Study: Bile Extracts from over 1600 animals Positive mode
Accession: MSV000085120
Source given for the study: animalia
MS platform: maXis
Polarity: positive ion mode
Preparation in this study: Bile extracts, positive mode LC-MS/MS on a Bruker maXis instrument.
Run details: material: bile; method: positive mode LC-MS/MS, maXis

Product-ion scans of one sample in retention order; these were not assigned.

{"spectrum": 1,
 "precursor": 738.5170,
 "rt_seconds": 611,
 "ions": [[146.9807, 0.067], [184.0732, 0.541], [315.2973, 0.034], [421.2322, 0.060], [556.5134, 0.111], [557.5115, 0.053], [599.4933, 0.035], [602.5503, 1.000], [603.4029, 0.036], [603.5499, 0.402], [604.5611, 0.103], [605.5650, 0.037], [672.5933, 0.034], [680.4500, 0.057], [680.5068, 0.083], [681.4797, 0.070], [735.5739, 0.086], [735.6255, 0.034]]}

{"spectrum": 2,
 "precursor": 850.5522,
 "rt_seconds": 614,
 "ions": [[146.9814, 1.000], [577.5081, 0.207], [578.5145, 0.093], [597.4805, 0.075], [599.4373, 0.092], [599.4957, 0.549], [600.3322, 0.067], [600.5056, 0.215], [719.5630, 0.180], [723.3748, 0.068], [723.4983, 0.366], [724.5014, 0.226], [780.5470, 0.069], [782.4372, 0.104], [782.5693, 0.828], [783.5629, 0.282], [784.5667, 0.116], [848.6511, 0.196]]}

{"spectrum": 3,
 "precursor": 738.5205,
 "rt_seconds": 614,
 "ions": [[175.0772, 0.038], [184.0752, 0.521], [185.0771, 0.113], [186.0734, 0.035], [199.0747, 0.041], [556.5065, 0.132], [557.4979, 0.033], [602.3978, 0.045], [602.5459, 1.000], [603.5605, 0.281], [604.5446, 0.072], [672.6016, 0.040], [674.5721, 0.033], [674.6362, 0.048], [680.5233, 0.041], [735.4567, 0.037], [736.5175, 0.056], [736.6352, 0.083]]}

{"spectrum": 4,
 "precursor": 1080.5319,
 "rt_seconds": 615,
 "ions": [[146.9799, 0.233], [184.0656, 0.072], [226.9510, 0.099], [294.9432, 0.064], [421.2346, 0.378], [625.5015, 0.157], [626.4948, 0.062], [626.5330, 0.119], [749.5084, 0.209], [750.4776, 0.102], [782.5678, 0.118], [808.4213, 0.066], [808.5800, 1.000], [809.4626, 0.091], [809.5844, 0.419], [810.5914, 0.088], [811.5944, 0.058], [876.5792, 0.106]]}

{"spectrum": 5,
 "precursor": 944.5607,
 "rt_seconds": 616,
 "ions": [[146.9821, 0.657], [158.9641, 0.051], [226.9544, 0.161], [264.2754, 0.070], [603.5326, 0.165], [604.5177, 0.055], [604.5530, 0.052], [625.5155, 0.450], [626.5170, 0.255], [749.3610, 0.072], [749.5164, 0.552], [750.5214, 0.368], [752.5253, 0.052], [808.4255, 0.070], [808.5813, 1.000], [809.5858, 0.606], [810.5026, 0.054], [810.5974, 0.177]]}

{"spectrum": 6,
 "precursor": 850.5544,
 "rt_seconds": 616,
 "ions": [[146.9813, 1.000], [184.0740, 0.114], [467.2554, 0.084], [577.4432, 0.099], [577.5218, 0.264], [578.5243, 0.114], [597.4685, 0.102], [599.5016, 0.496], [600.5192, 0.185], [719.5641, 0.126], [723.4931, 0.463], [724.5037, 0.402], [725.4929, 0.088], [781.5092, 0.099], [782.5655, 0.847], [783.5690, 0.521], [784.5736, 0.188], [848.6714, 0.300]]}

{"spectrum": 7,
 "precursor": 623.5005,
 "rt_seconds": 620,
 "ions": [[142.9307, 0.175], [158.9600, 0.168], [255.1137, 0.177], [291.9347, 0.181], [301.2125, 0.193], [331.9357, 0.222], [343.2575, 1.000], [344.2591, 0.458], [421.2033, 0.245], [421.2308, 0.460], [475.9947, 0.259], [477.9880, 0.281], [540.0073, 0.679], [541.0032, 0.172], [558.0091, 0.245], [620.5137, 0.347], [621.8503, 0.215], [621.9197, 0.486]]}

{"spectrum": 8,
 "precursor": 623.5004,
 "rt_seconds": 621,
 "ions": [[329.9557, 0.161], [331.9528, 0.171], [343.2582, 1.000], [344.2700, 0.278], [345.2688, 0.191], [393.9001, 0.204], [393.9753, 0.161], [421.2286, 0.313], [455.9860, 0.279], [475.9769, 0.151], [477.9813, 0.158], [493.9828, 0.147], [540.0000, 0.356], [558.0341, 0.209], [620.5330, 0.165], [621.4125, 0.197], [621.6323, 0.143], [621.8882, 0.156]]}

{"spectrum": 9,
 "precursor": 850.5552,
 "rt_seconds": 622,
 "ions": [[146.9807, 1.000], [441.2408, 0.073], [577.5146, 0.267], [578.5257, 0.155], [597.4719, 0.103], [599.4907, 0.672], [600.5018, 0.245], [601.5135, 0.145], [723.4900, 0.553], [724.5078, 0.207], [725.5020, 0.105], [781.5513, 0.122], [782.4667, 0.193], [782.5733, 0.917], [783.5645, 0.561], [784.5799, 0.112], [848.5647, 0.080], [848.6254, 0.121]]}

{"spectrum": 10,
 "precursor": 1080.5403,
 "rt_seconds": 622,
 "ions": [[146.9776, 0.092], [216.9278, 0.072], [226.9433, 0.071], [421.2099, 0.284], [625.4677, 0.059], [625.5083, 0.175], [749.3737, 0.064], [749.5124, 0.287], [750.5204, 0.165], [752.5154, 0.062], [782.5652, 0.113], [808.4099, 0.127], [808.5848, 1.000], [809.4803, 0.068], [809.5894, 0.439], [810.5668, 0.211], [876.5554, 0.058], [1010.7184, 0.071]]}

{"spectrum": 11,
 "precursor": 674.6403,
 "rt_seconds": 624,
 "ions": [[134.0169, 0.054], [134.9976, 0.127], [227.1154, 0.059], [274.2666, 0.067], [311.2861, 0.057], [329.2184, 0.070], [387.3421, 0.054], [603.5480, 0.057], [604.5632, 0.243], [605.5683, 0.143], [672.5513, 0.092], [672.6266, 0.240], [674.6428, 1.000]]}

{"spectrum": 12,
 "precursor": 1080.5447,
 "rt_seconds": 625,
 "ions": [[146.9810, 0.115], [226.9512, 0.157], [421.1817, 0.059], [421.2332, 0.252], [625.5251, 0.060], [626.5278, 0.062], [723.4621, 0.059], [749.5051, 0.218], [750.5091, 0.080], [751.5120, 0.085], [783.5528, 0.068], [808.4775, 0.090], [808.5822, 1.000], [809.3937, 0.065], [809.4840, 0.084], [809.5836, 0.470], [810.5907, 0.123], [876.5889, 0.071]]}

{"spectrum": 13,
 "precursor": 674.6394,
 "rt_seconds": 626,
 "ions": [[200.9440, 0.094], [279.1786, 0.063], [375.1869, 0.048], [389.3109, 0.050], [405.3317, 0.049], [421.2168, 0.064], [421.2500, 0.051], [456.9807, 0.048], [560.2471, 0.047], [604.5640, 0.372], [605.5598, 0.220], [671.6555, 0.053], [672.5187, 0.114], [672.6188, 0.123], [674.6458, 1.000]]}

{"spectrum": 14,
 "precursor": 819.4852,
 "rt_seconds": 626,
 "ions": [[146.9813, 0.052], [148.9901, 0.028], [158.9715, 0.024], [176.0653, 0.027], [184.0727, 0.126], [221.0560, 0.039], [226.9512, 0.026], [321.1449, 0.158], [421.1449, 0.037], [421.2294, 1.000], [422.1613, 0.043], [422.2364, 0.263], [544.2894, 0.027], [560.2263, 0.022], [677.5082, 0.032], [685.4325, 0.023], [686.6407, 0.133], [687.6328, 0.058]]}

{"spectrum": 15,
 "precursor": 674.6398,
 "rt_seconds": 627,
 "ions": [[133.9637, 0.041], [189.0963, 0.043], [200.9391, 0.055], [337.1583, 0.041], [369.3559, 0.044], [378.3169, 0.047], [408.3719, 0.051], [421.2199, 0.065], [427.3365, 0.064], [451.2496, 0.066], [603.5537, 0.047], [604.5717, 0.227], [605.5662, 0.184], [671.5652, 0.051], [672.4764, 0.041], [672.5893, 0.107], [672.6184, 0.124], [674.6390, 1.000]]}

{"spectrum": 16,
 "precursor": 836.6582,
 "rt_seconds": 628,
 "ions": [[146.9838, 0.412], [184.0749, 0.396], [629.4712, 0.065], [649.5247, 0.053], [650.5141, 0.065], [651.5341, 0.218], [652.5527, 0.066], [704.5471, 0.056], [704.6084, 0.077], [771.6321, 0.065], [772.5408, 0.070], [773.5284, 0.061], [775.5255, 0.108], [776.5983, 0.067], [777.5492, 0.061], [782.5382, 0.090], [834.5986, 0.096], [836.6592, 1.000]]}

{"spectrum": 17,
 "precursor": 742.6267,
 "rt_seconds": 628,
 "ions": [[146.9825, 0.120], [164.0091, 0.191], [164.9953, 0.070], [184.0561, 0.111], [270.9804, 0.074], [341.2611, 0.078], [421.2394, 0.083], [556.4971, 0.091], [603.5305, 0.090], [604.5394, 0.199], [605.5483, 0.090], [674.5499, 0.272], [674.6415, 1.000], [675.5521, 0.156], [675.6263, 0.504], [676.6435, 0.135], [678.6003, 0.286], [680.5138, 0.071]]}

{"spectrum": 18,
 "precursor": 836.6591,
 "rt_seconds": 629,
 "ions": [[146.9477, 0.045], [146.9839, 0.188], [184.0740, 0.175], [565.4446, 0.041], [565.5215, 0.049], [599.4855, 0.048], [650.5358, 0.048], [651.5310, 0.083], [652.5029, 0.039], [654.5608, 0.045], [654.6294, 0.054], [700.6764, 0.042], [770.5675, 0.048], [771.5911, 0.055], [775.5153, 0.097], [782.5830, 0.066], [834.5963, 0.055], [836.6607, 1.000]]}

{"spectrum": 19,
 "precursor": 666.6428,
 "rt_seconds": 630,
 "ions": [[264.2086, 0.029], [264.2640, 0.360], [265.2421, 0.037], [265.2776, 0.060], [266.2610, 0.022], [278.2829, 0.069], [279.2835, 0.039], [282.2790, 0.115], [283.2695, 0.033], [292.3018, 0.024], [309.2755, 0.032], [311.2926, 1.000], [312.2949, 0.165], [313.2882, 0.021], [421.2166, 0.032], [663.5621, 0.023], [664.6188, 0.027], [666.6337, 0.062]]}

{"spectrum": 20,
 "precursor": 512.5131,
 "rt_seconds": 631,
 "ions": [[246.9834, 0.015], [256.2666, 0.046], [275.1847, 0.017], [283.2567, 0.015], [510.4395, 0.018], [512.5142, 1.000]]}

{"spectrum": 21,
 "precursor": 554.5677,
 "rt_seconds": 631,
 "ions": [[154.1483, 0.032], [164.9924, 0.033], [185.0078, 0.032], [226.9473, 0.045], [268.2706, 0.038], [282.2927, 0.039], [302.9929, 0.032], [321.1468, 0.035], [421.2311, 0.173], [551.5244, 0.051], [551.5958, 0.058], [551.6385, 0.115], [552.5037, 0.150], [552.5412, 0.109], [554.5605, 1.000]]}

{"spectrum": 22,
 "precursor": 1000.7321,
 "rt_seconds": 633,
 "ions": [[146.9896, 0.074], [226.9513, 0.109], [321.1574, 0.068], [421.2257, 0.437], [422.2255, 0.079], [599.4995, 0.061], [604.5032, 0.063], [625.4594, 0.097], [625.5330, 0.110], [626.4653, 0.077], [674.6459, 0.061], [749.5167, 0.128], [782.5620, 0.099], [808.5104, 0.194], [808.5817, 0.455], [809.5775, 0.127], [998.7186, 0.077], [1000.7324, 1.000]]}

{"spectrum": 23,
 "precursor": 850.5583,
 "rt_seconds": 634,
 "ions": [[146.9799, 0.951], [158.9636, 0.201], [226.9536, 0.162], [299.0509, 0.162], [357.0622, 0.158], [371.0953, 0.118], [429.0947, 0.131], [467.2466, 0.113], [577.4786, 0.144], [577.5278, 0.334], [599.5108, 0.331], [600.5037, 0.200], [723.4952, 0.509], [724.4877, 0.210], [780.5555, 0.132], [782.5682, 1.000], [783.5714, 0.520], [784.5838, 0.143]]}

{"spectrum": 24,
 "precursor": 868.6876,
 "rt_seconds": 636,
 "ions": [[142.9372, 0.046], [146.9791, 0.492], [216.9207, 0.052], [302.0264, 0.041], [470.4683, 0.069], [603.5510, 0.042], [625.5001, 0.124], [749.5032, 0.097], [750.5035, 0.091], [798.6133, 0.045], [804.4479, 0.051], [808.5247, 0.155], [808.5797, 0.174], [809.5429, 0.080], [809.5944, 0.065], [865.6789, 0.061], [866.5646, 0.042], [868.6792, 1.000]]}

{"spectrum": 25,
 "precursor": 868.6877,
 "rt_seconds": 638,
 "ions": [[146.9837, 0.164], [208.0575, 0.030], [265.1752, 0.023], [274.0975, 0.024], [542.2400, 0.033], [604.5307, 0.032], [625.4932, 0.024], [625.5308, 0.047], [626.4717, 0.027], [626.5278, 0.034], [749.4318, 0.036], [749.5152, 0.085], [750.4826, 0.033], [799.4908, 0.024], [808.5569, 0.116], [809.5040, 0.032], [809.5922, 0.084], [868.6871, 1.000]]}

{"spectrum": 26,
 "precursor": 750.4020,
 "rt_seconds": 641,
 "ions": [[164.0141, 0.054], [184.0286, 0.051], [184.0707, 0.280], [185.0800, 0.058], [421.2297, 0.118], [422.2257, 0.075], [616.5585, 0.446], [617.4840, 0.080], [617.5632, 0.202], [686.6208, 0.225], [709.1653, 0.052], [709.2693, 0.107], [709.3779, 1.000], [710.2631, 0.047], [710.3832, 0.551], [711.3763, 0.499], [712.3851, 0.209], [748.5825, 0.049]]}

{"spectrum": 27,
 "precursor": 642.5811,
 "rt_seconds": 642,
 "ions": [[126.1359, 0.031], [133.0985, 0.027], [161.1194, 0.032], [238.2380, 0.027], [264.2688, 0.085], [283.2712, 0.108], [284.2689, 0.064], [311.2903, 0.055], [312.2964, 0.047], [359.2568, 0.045], [360.2538, 0.038], [361.2703, 0.048], [364.3317, 0.026], [382.3291, 0.027], [507.2520, 0.029], [639.6227, 0.034], [640.5681, 0.045], [642.5860, 1.000]]}

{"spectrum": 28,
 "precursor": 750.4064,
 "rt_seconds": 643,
 "ions": [[135.0031, 0.084], [164.0063, 0.053], [184.0758, 0.355], [321.1220, 0.082], [421.2325, 0.135], [422.2411, 0.080], [616.3121, 0.049], [616.4611, 0.086], [616.5675, 0.307], [617.5170, 0.059], [617.5678, 0.133], [686.6039, 0.133], [686.6511, 0.256], [709.3835, 1.000], [710.3928, 0.394], [711.3893, 0.552], [712.3864, 0.204], [748.6035, 0.066]]}

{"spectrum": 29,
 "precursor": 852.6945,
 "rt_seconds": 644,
 "ions": [[146.9815, 0.520], [164.9938, 0.049], [577.4789, 0.078], [578.5215, 0.061], [599.5072, 0.302], [600.3908, 0.046], [600.5133, 0.180], [601.5092, 0.054], [721.5699, 0.075], [723.5027, 0.252], [724.5048, 0.139], [725.4792, 0.045], [782.5737, 0.367], [783.5114, 0.086], [783.5737, 0.238], [784.6036, 0.085], [850.6746, 0.324], [852.6966, 1.000]]}

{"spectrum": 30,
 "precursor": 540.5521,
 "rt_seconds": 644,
 "ions": [[123.1171, 0.022], [256.2422, 0.027], [262.9760, 0.025], [264.2642, 0.023], [282.2841, 0.047], [283.2734, 0.045], [339.1049, 0.022], [413.2727, 0.025], [477.8354, 0.023], [538.5335, 0.082], [540.5517, 1.000]]}

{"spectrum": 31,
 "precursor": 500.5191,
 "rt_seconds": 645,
 "ions": [[102.0886, 0.024], [102.1280, 0.035], [119.9929, 0.025], [158.9689, 0.049], [178.0892, 0.024], [226.9475, 0.041], [299.1239, 0.037], [316.3039, 0.023], [453.2065, 0.046], [453.2629, 0.134], [484.4902, 0.042], [498.4958, 0.026], [500.5187, 1.000]]}

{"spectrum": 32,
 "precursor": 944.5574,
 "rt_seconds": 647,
 "ions": [[146.9517, 0.044], [146.9813, 0.608], [164.9903, 0.057], [226.9518, 0.079], [603.5257, 0.091], [604.5428, 0.070], [625.5132, 0.466], [626.5142, 0.250], [627.5214, 0.040], [749.5074, 0.414], [750.5106, 0.237], [808.4509, 0.082], [808.5818, 1.000], [809.4698, 0.058], [809.5916, 0.500], [810.5464, 0.096], [810.5915, 0.154], [811.5822, 0.042]]}

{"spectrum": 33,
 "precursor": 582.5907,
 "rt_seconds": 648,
 "ions": [[180.1971, 0.036], [186.1485, 0.040], [195.0589, 0.039], [296.3045, 0.041], [321.1426, 0.061], [501.5232, 0.047], [564.5103, 0.060], [565.4892, 0.034], [579.5573, 0.034], [580.5925, 0.093], [582.5905, 1.000]]}

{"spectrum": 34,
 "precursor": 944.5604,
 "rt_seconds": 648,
 "ions": [[146.9814, 0.661], [164.9924, 0.071], [226.9494, 0.050], [603.5276, 0.131], [604.5165, 0.084], [625.5174, 0.428], [626.5225, 0.126], [627.5040, 0.046], [749.5088, 0.586], [750.3713, 0.052], [750.4075, 0.044], [750.5170, 0.252], [751.5219, 0.085], [808.4175, 0.040], [808.5864, 1.000], [809.4496, 0.057], [809.5920, 0.493], [810.5931, 0.172]]}

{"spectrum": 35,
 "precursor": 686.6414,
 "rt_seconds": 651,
 "ions": [[147.1129, 0.049], [158.9631, 0.046], [181.0119, 0.057], [257.2272, 0.052], [290.1835, 0.041], [317.1661, 0.060], [317.2112, 0.140], [421.2238, 0.074], [616.5633, 0.143], [618.5566, 0.052], [683.6430, 0.041], [684.5740, 0.070], [686.6365, 1.000]]}

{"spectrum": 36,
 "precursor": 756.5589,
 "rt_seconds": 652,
 "ions": [[124.9982, 0.043], [146.9820, 0.185], [184.0733, 1.000], [551.4939, 0.025], [573.4673, 0.054], [592.5218, 0.022], [686.6429, 0.039], [687.6351, 0.047], [688.6246, 0.168], [689.6130, 0.049], [690.6396, 0.026], [692.6047, 0.032], [697.4706, 0.031], [698.4621, 0.021], [756.5628, 0.027]]}

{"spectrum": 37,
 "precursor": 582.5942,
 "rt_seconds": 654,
 "ions": [[135.0551, 0.039], [247.9250, 0.035], [301.2025, 0.055], [302.1132, 0.035], [302.1494, 0.037], [421.2352, 0.060], [553.3159, 0.038], [564.4818, 0.043], [564.5401, 0.080], [579.4616, 0.047], [580.4656, 0.036], [580.5383, 0.099], [582.5920, 1.000]]}

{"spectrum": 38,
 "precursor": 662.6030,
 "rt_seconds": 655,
 "ions": [[147.1188, 0.054], [252.2696, 0.086], [264.2647, 0.229], [265.2732, 0.063], [278.2643, 0.055], [282.2577, 0.059], [282.2850, 0.080], [293.1965, 0.057], [294.1994, 0.058], [309.2897, 0.058], [311.2919, 0.306], [354.3161, 0.056], [369.3484, 0.051], [421.2396, 0.051], [660.4914, 0.051], [660.5411, 0.119], [660.5812, 0.090], [662.6012, 1.000]]}

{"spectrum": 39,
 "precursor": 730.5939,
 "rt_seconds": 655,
 "ions": [[146.9775, 0.046], [184.0347, 0.030], [184.0714, 0.155], [359.2166, 0.049], [421.2227, 0.056], [544.5013, 0.040], [660.5908, 0.033], [661.5835, 0.034], [662.4727, 0.057], [662.6017, 1.000], [663.5992, 0.376], [664.6136, 0.136], [668.4887, 0.042], [727.4782, 0.140], [727.5955, 0.033], [728.4886, 0.034], [728.5627, 0.063], [728.6401, 0.028]]}

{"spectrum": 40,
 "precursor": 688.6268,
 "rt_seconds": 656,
 "ions": [[141.1621, 0.057], [317.2088, 0.155], [318.1422, 0.048], [318.2087, 0.075], [367.3132, 0.054], [421.2330, 0.082], [618.5540, 0.169], [619.4764, 0.064], [619.5275, 0.130], [620.5276, 0.097], [621.5432, 0.057], [685.3869, 0.064], [685.4299, 0.118], [685.5526, 0.083], [686.4072, 0.081], [686.4442, 0.139], [686.6340, 0.648], [688.6187, 1.000]]}

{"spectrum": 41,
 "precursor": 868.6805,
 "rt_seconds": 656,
 "ions": [[146.9809, 0.197], [158.9618, 0.391], [226.9488, 0.360], [227.9383, 0.063], [421.2175, 0.072], [625.5173, 0.081], [662.5671, 0.179], [662.6068, 0.184], [663.5817, 0.097], [663.6134, 0.107], [664.6083, 0.070], [749.5065, 0.077], [751.4517, 0.065], [808.5059, 0.082], [808.5686, 0.118], [866.5027, 0.069], [866.6646, 0.065], [868.6735, 1.000]]}

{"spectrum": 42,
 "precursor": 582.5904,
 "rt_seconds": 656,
 "ions": [[140.0617, 0.037], [231.0717, 0.038], [250.2530, 0.035], [283.2586, 0.044], [329.2466, 0.035], [579.6000, 0.040], [580.4905, 0.034], [580.5766, 0.042], [582.5940, 1.000]]}

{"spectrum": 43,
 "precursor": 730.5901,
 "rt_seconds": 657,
 "ions": [[146.9834, 0.041], [184.0705, 0.111], [359.2140, 0.058], [421.2267, 0.024], [544.5041, 0.040], [660.5855, 0.053], [661.5942, 0.041], [662.6035, 1.000], [663.6069, 0.354], [664.6135, 0.079], [665.5986, 0.029], [686.4070, 0.020], [686.4464, 0.020], [727.4759, 0.061], [728.4282, 0.021], [728.4882, 0.093], [728.5566, 0.034]]}

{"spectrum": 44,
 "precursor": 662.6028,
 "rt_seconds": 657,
 "ions": [[123.1168, 0.025], [252.2777, 0.025], [264.2701, 0.185], [277.2143, 0.025], [278.2866, 0.061], [311.2930, 0.191], [312.3197, 0.027], [321.1463, 0.025], [364.8984, 0.026], [369.3272, 0.036], [369.3604, 0.032], [421.2375, 0.055], [592.4839, 0.026], [593.4815, 0.040], [648.6070, 0.034], [660.5779, 0.095], [662.6043, 1.000]]}

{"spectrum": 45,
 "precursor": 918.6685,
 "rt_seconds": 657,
 "ions": [[146.9815, 0.164], [577.5150, 0.111], [599.5072, 0.187], [600.5109, 0.135], [723.4371, 0.076], [723.4929, 0.121], [724.4880, 0.110], [780.5621, 0.053], [782.5697, 0.364], [783.4739, 0.062], [783.5223, 0.089], [783.5676, 0.216], [784.5797, 0.062], [850.5030, 0.061], [850.6730, 1.000], [851.5829, 0.178], [851.6802, 0.541], [852.6640, 0.260]]}

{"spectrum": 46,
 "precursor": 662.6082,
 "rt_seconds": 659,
 "ions": [[109.1029, 0.025], [264.2634, 0.083], [278.2845, 0.028], [282.2733, 0.028], [293.1967, 0.040], [309.2705, 0.020], [311.2311, 0.021], [311.2955, 0.115], [321.1415, 0.024], [386.9828, 0.024], [421.2374, 0.031], [422.0525, 0.020], [648.6174, 0.025], [659.5615, 0.033], [659.6094, 0.023], [660.5284, 0.045], [660.5942, 0.058], [662.6076, 1.000]]}

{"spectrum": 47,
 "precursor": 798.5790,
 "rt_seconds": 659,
 "ions": [[146.9787, 0.371], [184.0727, 0.361], [185.0747, 0.045], [410.3076, 0.047], [577.5027, 0.032], [613.5119, 0.041], [626.5195, 0.041], [660.5742, 0.033], [661.5876, 0.038], [662.4646, 0.071], [662.6047, 1.000], [663.4577, 0.055], [663.5978, 0.334], [664.6190, 0.098], [723.4804, 0.059], [739.5297, 0.034], [749.5203, 0.045], [796.5154, 0.046]]}

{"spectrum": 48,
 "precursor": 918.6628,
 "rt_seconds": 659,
 "ions": [[146.9800, 0.349], [577.5164, 0.072], [597.4995, 0.069], [599.4965, 0.158], [600.4995, 0.100], [723.4456, 0.097], [723.4922, 0.157], [781.5739, 0.094], [782.4970, 0.134], [782.5570, 0.385], [783.5715, 0.208], [850.5027, 0.090], [850.5452, 0.106], [850.6717, 1.000], [851.6898, 0.628], [852.6038, 0.069], [852.6862, 0.208], [853.6937, 0.068]]}

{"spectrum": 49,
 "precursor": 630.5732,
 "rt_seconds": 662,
 "ions": [[226.9474, 0.018], [238.2478, 0.022], [250.2547, 0.043], [262.2583, 0.019], [264.2642, 0.018], [285.0001, 0.016], [347.2290, 0.017], [355.0579, 0.020], [429.0983, 0.019], [453.2971, 0.016], [598.5661, 0.025], [614.5889, 0.015], [627.5714, 0.015], [627.6315, 0.024], [628.5936, 0.017], [630.5699, 1.000]]}

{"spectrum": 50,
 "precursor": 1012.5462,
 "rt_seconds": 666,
 "ions": [[146.9799, 0.226], [603.5263, 0.076], [625.4543, 0.062], [625.5202, 0.199], [626.5172, 0.044], [627.5290, 0.032], [749.5052, 0.221], [750.5038, 0.133], [808.5801, 1.000], [809.4244, 0.034], [809.4732, 0.064], [809.5715, 0.357], [809.6844, 0.030], [810.5896, 0.151], [811.5679, 0.053], [876.5718, 0.050], [877.5631, 0.036], [877.6298, 0.031]]}

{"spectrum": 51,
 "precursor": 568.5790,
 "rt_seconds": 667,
 "ions": [[97.1029, 0.013], [158.9672, 0.024], [226.9485, 0.041], [282.3148, 0.253], [283.3156, 0.067], [284.2939, 0.038], [285.2804, 0.027], [285.3051, 0.021], [291.1779, 0.013], [300.3251, 0.016], [329.2706, 0.013], [548.5787, 0.035], [549.5796, 0.021], [565.5717, 0.014], [566.4306, 0.013], [566.4778, 0.017], [566.5547, 0.088], [568.5758, 1.000]]}

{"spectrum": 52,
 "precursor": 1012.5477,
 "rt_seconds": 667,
 "ions": [[146.9821, 0.156], [270.9739, 0.030], [421.2120, 0.063], [465.2361, 0.047], [603.5305, 0.042], [625.5134, 0.245], [626.5236, 0.069], [627.5125, 0.046], [749.5134, 0.331], [750.4919, 0.093], [808.3961, 0.082], [808.5803, 1.000], [809.5953, 0.512], [810.4985, 0.084], [810.5911, 0.210], [811.5942, 0.046], [876.5812, 0.100], [877.5421, 0.057]]}

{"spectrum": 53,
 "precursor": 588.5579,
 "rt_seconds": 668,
 "ions": [[161.0097, 0.049], [162.0553, 0.046], [221.1185, 0.094], [223.1220, 0.065], [250.2424, 0.106], [317.1674, 0.079], [336.3400, 0.051], [380.9923, 0.046], [451.2480, 0.100], [585.6032, 0.073], [586.5481, 0.059], [588.5618, 1.000]]}

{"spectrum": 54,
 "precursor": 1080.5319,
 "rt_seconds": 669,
 "ions": [[146.9820, 0.100], [421.2246, 0.131], [603.5311, 0.065], [625.4453, 0.061], [625.5179, 0.080], [626.5194, 0.082], [749.5099, 0.188], [750.5300, 0.088], [782.5516, 0.054], [808.5788, 1.000], [809.5777, 0.454], [810.5571, 0.174], [811.6065, 0.050], [876.5576, 0.063], [1014.7456, 0.170], [1015.7285, 0.099], [1016.7285, 0.067], [1036.6924, 0.050]]}

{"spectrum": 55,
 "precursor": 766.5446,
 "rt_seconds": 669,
 "ions": [[146.9814, 0.286], [164.0070, 0.112], [184.0342, 0.062], [184.0760, 0.292], [185.0763, 0.091], [329.2390, 0.071], [421.2239, 0.129], [422.2431, 0.075], [587.5129, 0.070], [630.4461, 0.122], [630.5769, 1.000], [631.5848, 0.332], [632.5411, 0.078], [632.5949, 0.089], [702.6863, 0.070], [707.4836, 0.096], [763.1989, 0.088], [764.1799, 0.073]]}

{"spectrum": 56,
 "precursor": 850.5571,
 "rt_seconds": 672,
 "ions": [[109.1028, 0.046], [146.9803, 0.531], [577.4577, 0.055], [577.5098, 0.206], [578.5306, 0.048], [597.4641, 0.038], [599.4985, 0.278], [600.5054, 0.117], [721.4384, 0.058], [723.3438, 0.057], [723.4963, 0.463], [724.4133, 0.079], [724.4818, 0.153], [780.5471, 0.057], [782.4117, 0.060], [782.5662, 1.000], [783.5629, 0.214], [784.5539, 0.079]]}

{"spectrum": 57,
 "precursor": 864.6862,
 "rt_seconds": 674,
 "ions": [[146.9802, 0.210], [147.9890, 0.041], [184.0533, 0.064], [542.4852, 0.041], [545.5175, 0.041], [603.5360, 0.040], [625.4914, 0.042], [735.4973, 0.043], [737.4857, 0.047], [749.5142, 0.086], [750.5095, 0.057], [796.5756, 0.050], [798.4982, 0.062], [808.5107, 0.050], [808.5699, 0.070], [809.6151, 0.046], [861.7330, 0.047], [864.6965, 1.000]]}

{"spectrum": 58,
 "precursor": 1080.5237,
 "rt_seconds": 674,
 "ions": [[146.9823, 0.091], [421.2234, 0.073], [625.5186, 0.121], [626.5254, 0.056], [749.5117, 0.143], [750.4747, 0.056], [750.5146, 0.106], [782.5704, 0.112], [808.5833, 1.000], [809.5365, 0.200], [809.5859, 0.497], [810.5272, 0.075], [810.5986, 0.226], [811.5931, 0.082], [876.5519, 0.057], [1014.6532, 0.097], [1014.7249, 0.163], [1015.7501, 0.117]]}

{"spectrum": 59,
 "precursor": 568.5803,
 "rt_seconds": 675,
 "ions": [[213.1490, 0.015], [226.9522, 0.054], [227.9606, 0.012], [264.2689, 0.025], [282.2760, 0.018], [282.3168, 0.060], [284.2692, 0.016], [284.2983, 0.020], [421.2408, 0.013], [565.4758, 0.015], [565.5537, 0.017], [566.4244, 0.017], [566.4638, 0.019], [566.5442, 0.088], [566.5723, 0.096], [568.5771, 1.000]]}

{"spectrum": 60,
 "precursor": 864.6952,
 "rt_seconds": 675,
 "ions": [[146.9835, 0.159], [162.0572, 0.035], [184.0768, 0.046], [226.9550, 0.059], [419.2149, 0.036], [613.5321, 0.040], [625.5031, 0.041], [667.4717, 0.051], [723.4648, 0.038], [737.5004, 0.048], [749.5013, 0.092], [795.6058, 0.040], [796.5413, 0.037], [798.4918, 0.073], [798.5978, 0.042], [808.5635, 0.076], [808.5978, 0.074], [864.6953, 1.000]]}

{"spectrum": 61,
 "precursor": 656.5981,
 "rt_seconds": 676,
 "ions": [[135.0073, 0.047], [142.9410, 0.049], [257.1343, 0.190], [278.2704, 0.050], [282.2744, 0.082], [296.2959, 0.085], [312.2615, 0.049], [314.2939, 0.096], [332.3107, 0.054], [421.2304, 0.051], [451.2443, 0.079], [452.2601, 0.048], [521.2542, 0.070], [618.6070, 0.057], [636.6186, 0.049], [656.5940, 1.000]]}

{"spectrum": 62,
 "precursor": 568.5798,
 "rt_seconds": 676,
 "ions": [[158.9595, 0.066], [162.0453, 0.015], [226.9049, 0.014], [226.9473, 0.073], [282.3090, 0.036], [296.9395, 0.014], [299.3073, 0.014], [312.3198, 0.018], [421.1982, 0.014], [453.2560, 0.053], [539.5002, 0.017], [566.5049, 0.028], [566.5588, 0.085], [568.5771, 1.000]]}

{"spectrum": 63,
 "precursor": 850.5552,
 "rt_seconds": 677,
 "ions": [[146.9810, 0.826], [577.4572, 0.093], [577.5154, 0.231], [578.5306, 0.073], [597.4787, 0.079], [599.5028, 0.349], [600.4881, 0.159], [723.3645, 0.064], [723.4669, 0.250], [723.5064, 0.251], [724.4933, 0.214], [725.4861, 0.070], [780.5229, 0.075], [782.3961, 0.069], [782.4554, 0.070], [782.5623, 1.000], [783.5591, 0.388], [784.5690, 0.191]]}

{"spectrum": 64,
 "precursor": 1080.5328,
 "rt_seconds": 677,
 "ions": [[146.9821, 0.180], [226.9544, 0.105], [421.2345, 0.135], [625.5101, 0.086], [749.4020, 0.051], [749.5101, 0.333], [750.5144, 0.233], [751.5171, 0.074], [806.5753, 0.076], [808.5850, 1.000], [809.5784, 0.451], [810.5880, 0.180], [811.6026, 0.052], [876.5883, 0.057], [1014.7407, 0.257], [1015.7507, 0.169], [1016.7299, 0.128], [1036.7048, 0.064]]}

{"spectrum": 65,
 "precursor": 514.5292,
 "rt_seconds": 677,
 "ions": [[176.0670, 0.024], [257.2662, 0.018], [512.5191, 0.117], [514.5314, 1.000]]}

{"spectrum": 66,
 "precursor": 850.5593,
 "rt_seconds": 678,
 "ions": [[146.9818, 1.000], [184.0810, 0.076], [577.5175, 0.276], [578.5197, 0.108], [599.4972, 0.452], [600.4943, 0.241], [723.4905, 0.449], [724.5048, 0.208], [725.4534, 0.128], [780.5596, 0.134], [781.5583, 0.075], [782.4594, 0.065], [782.5648, 0.918], [783.5070, 0.128], [783.5678, 0.413], [784.5758, 0.151], [848.6378, 0.069], [848.6942, 0.064]]}

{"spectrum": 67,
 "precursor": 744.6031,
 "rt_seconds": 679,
 "ions": [[146.9847, 0.072], [184.0745, 0.368], [280.2239, 0.039], [321.1389, 0.040], [421.1823, 0.041], [421.2233, 0.091], [422.2128, 0.042], [510.2778, 0.031], [603.4961, 0.048], [674.6173, 0.072], [676.4724, 0.047], [676.5215, 0.099], [676.6179, 1.000], [677.6211, 0.640], [678.6209, 0.136], [741.5078, 0.038]]}

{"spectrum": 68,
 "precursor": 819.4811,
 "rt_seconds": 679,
 "ions": [[98.0984, 0.021], [146.9799, 0.091], [184.0739, 0.031], [321.1471, 0.110], [421.2291, 1.000], [422.2355, 0.183], [423.2229, 0.020], [817.5736, 0.033]]}

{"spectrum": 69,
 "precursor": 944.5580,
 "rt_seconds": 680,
 "ions": [[146.9337, 0.042], [146.9812, 0.580], [226.9490, 0.059], [465.2254, 0.039], [603.5179, 0.122], [604.5400, 0.058], [625.3635, 0.044], [625.5133, 0.335], [626.5211, 0.182], [627.4981, 0.051], [749.3988, 0.052], [749.5082, 0.444], [750.5087, 0.161], [751.5092, 0.067], [808.5809, 1.000], [809.5815, 0.596], [810.5904, 0.177], [811.5679, 0.038]]}

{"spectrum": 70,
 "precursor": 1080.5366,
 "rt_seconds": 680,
 "ions": [[146.9826, 0.232], [226.9422, 0.058], [421.2407, 0.092], [603.5199, 0.042], [625.5137, 0.113], [626.5090, 0.036], [749.5123, 0.198], [750.4903, 0.099], [808.4105, 0.046], [808.5782, 1.000], [809.4987, 0.099], [809.5696, 0.314], [809.5995, 0.298], [810.5918, 0.135], [1014.7348, 0.174], [1015.7491, 0.123], [1016.6674, 0.042], [1016.7437, 0.040]]}

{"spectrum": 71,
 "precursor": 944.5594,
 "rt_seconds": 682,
 "ions": [[146.9806, 0.446], [158.9638, 0.029], [226.9535, 0.048], [465.2402, 0.044], [603.5270, 0.100], [625.3890, 0.035], [625.5146, 0.284], [626.5184, 0.204], [627.5203, 0.033], [749.4057, 0.057], [749.5070, 0.396], [750.5137, 0.176], [751.5045, 0.055], [808.4415, 0.047], [808.5798, 1.000], [809.4630, 0.050], [809.5875, 0.461], [810.5938, 0.117]]}

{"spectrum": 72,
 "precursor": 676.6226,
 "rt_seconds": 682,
 "ions": [[135.0034, 0.106], [161.1362, 0.048], [240.2241, 0.051], [270.9629, 0.054], [271.9805, 0.047], [278.2408, 0.068], [279.2057, 0.048], [307.1899, 0.059], [311.1663, 0.049], [393.2820, 0.064], [495.0552, 0.054], [673.5973, 0.050], [674.5440, 0.063], [674.5849, 0.064], [676.6141, 1.000]]}

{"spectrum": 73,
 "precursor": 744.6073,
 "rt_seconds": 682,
 "ions": [[184.0728, 0.200], [270.9765, 0.046], [304.9616, 0.030], [360.2064, 0.029], [377.2989, 0.026], [421.2012, 0.044], [421.2295, 0.070], [422.2196, 0.026], [603.5400, 0.026], [674.5579, 0.035], [675.6329, 0.025], [676.4534, 0.032], [676.6208, 1.000], [677.6263, 0.367], [678.6267, 0.106], [679.6121, 0.031], [742.4844, 0.025]]}

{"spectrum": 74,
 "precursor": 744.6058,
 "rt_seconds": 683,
 "ions": [[135.0035, 0.035], [146.9786, 0.056], [184.0726, 0.150], [251.7504, 0.027], [321.1491, 0.037], [338.9669, 0.028], [363.2007, 0.028], [421.2297, 0.068], [422.2484, 0.030], [674.5947, 0.035], [676.3868, 0.029], [676.5034, 0.086], [676.6216, 1.000], [677.5098, 0.041], [677.6195, 0.405], [678.6288, 0.147], [740.6507, 0.035], [741.4605, 0.032]]}
